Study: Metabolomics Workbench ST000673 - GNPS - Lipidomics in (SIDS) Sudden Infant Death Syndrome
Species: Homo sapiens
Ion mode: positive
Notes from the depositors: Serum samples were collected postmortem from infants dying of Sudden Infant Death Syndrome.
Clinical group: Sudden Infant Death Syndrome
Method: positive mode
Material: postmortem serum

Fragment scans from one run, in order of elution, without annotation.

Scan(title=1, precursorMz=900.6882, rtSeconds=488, peaks={184.073: 123, 813.683: 138, 842.668: 9, 900.682: 999})

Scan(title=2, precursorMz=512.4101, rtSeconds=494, peaks={89.062: 58, 133.087: 102, 177.109: 59, 283.174: 24, 327.202: 457, 495.382: 86, 512.413: 999})

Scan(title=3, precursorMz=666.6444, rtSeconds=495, peaks={59.062: 18, 282.278: 15, 291.257: 7, 300.286: 11, 311.292: 102, 318.301: 8, 337.273: 23, 342.306: 18, 343.312: 13, 364.290: 7, 365.298: 9, 369.295: 11, 369.339: 22, 590.578: 12, 618.597: 8, 631.555: 111, 648.625: 89, 648.647: 21, 649.535: 6, 649.575: 28, 649.619: 6, 666.636: 999})

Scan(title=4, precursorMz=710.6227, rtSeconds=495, peaks={59.065: 14, 74.095: 12, 83.084: 16, 100.112: 165, 369.341: 17, 413.307: 18, 590.580: 11, 692.529: 12, 693.519: 106, 693.612: 82, 710.624: 999})

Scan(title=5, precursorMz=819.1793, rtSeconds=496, peaks={184.072: 948, 185.075: 103, 640.602: 96, 641.613: 76, 652.615: 81, 760.596: 94, 761.566: 95, 761.598: 96, 764.588: 303, 765.592: 295, 776.593: 275, 777.578: 227, 777.614: 103, 784.669: 69, 787.660: 89, 788.667: 79, 800.664: 80, 801.680: 722, 802.638: 125, 802.682: 664, 813.677: 999, 814.686: 750})

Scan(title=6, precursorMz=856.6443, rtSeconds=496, peaks={184.073: 629, 519.430: 268, 673.511: 339, 673.633: 136, 761.501: 999, 763.530: 144, 773.525: 145, 773.553: 439, 777.607: 146, 791.540: 793, 796.543: 701, 796.584: 148, 796.630: 148, 797.499: 424, 797.608: 941, 798.629: 702, 810.614: 149, 821.597: 225, 821.664: 262, 823.653: 225, 825.648: 413, 836.650: 151})

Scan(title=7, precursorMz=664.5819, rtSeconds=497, peaks={262.251: 166, 264.268: 42, 280.272: 43, 309.278: 36, 335.255: 35, 337.273: 108, 339.288: 49, 341.302: 256, 363.288: 109, 365.316: 37, 367.323: 94, 377.253: 47, 552.325: 43, 608.375: 45, 608.406: 84, 616.602: 93, 628.601: 172, 629.541: 756, 646.608: 819, 647.555: 176, 647.593: 49, 664.586: 999})

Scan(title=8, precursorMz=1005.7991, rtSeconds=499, peaks={280.261: 68, 282.279: 442, 308.296: 193, 310.308: 50, 391.286: 61, 530.518: 33, 583.499: 96, 609.519: 248, 611.531: 80, 615.591: 41, 748.523: 70, 839.666: 52, 945.600: 44, 988.769: 999, 1005.789: 644})

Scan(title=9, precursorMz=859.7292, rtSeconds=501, peaks={184.073: 240, 758.568: 79, 786.595: 51, 796.680: 40, 801.681: 999, 810.593: 42, 824.657: 48})

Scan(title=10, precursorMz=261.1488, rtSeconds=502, peaks={98.977: 999, 99.979: 115, 134.101: 89, 140.002: 166, 140.997: 61, 141.008: 243, 142.095: 91, 158.998: 191, 159.033: 97, 160.000: 420, 160.037: 376, 177.072: 136, 178.083: 102, 201.035: 54, 220.067: 38, 226.149: 231, 226.191: 38, 244.112: 300})

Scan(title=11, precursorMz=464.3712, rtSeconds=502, peaks={57.073: 30, 74.098: 833, 102.129: 40, 171.140: 65, 327.045: 63, 341.008: 74, 381.212: 59, 413.815: 244, 414.309: 81, 429.089: 62, 431.102: 145, 447.120: 222, 464.370: 999})

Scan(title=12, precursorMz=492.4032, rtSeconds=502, peaks={60.084: 37, 100.114: 53, 101.119: 33, 102.128: 999, 149.018: 72, 251.047: 138, 307.109: 121, 325.217: 36, 363.170: 500, 391.293: 52, 411.079: 40, 419.233: 279, 475.297: 515, 492.401: 591})
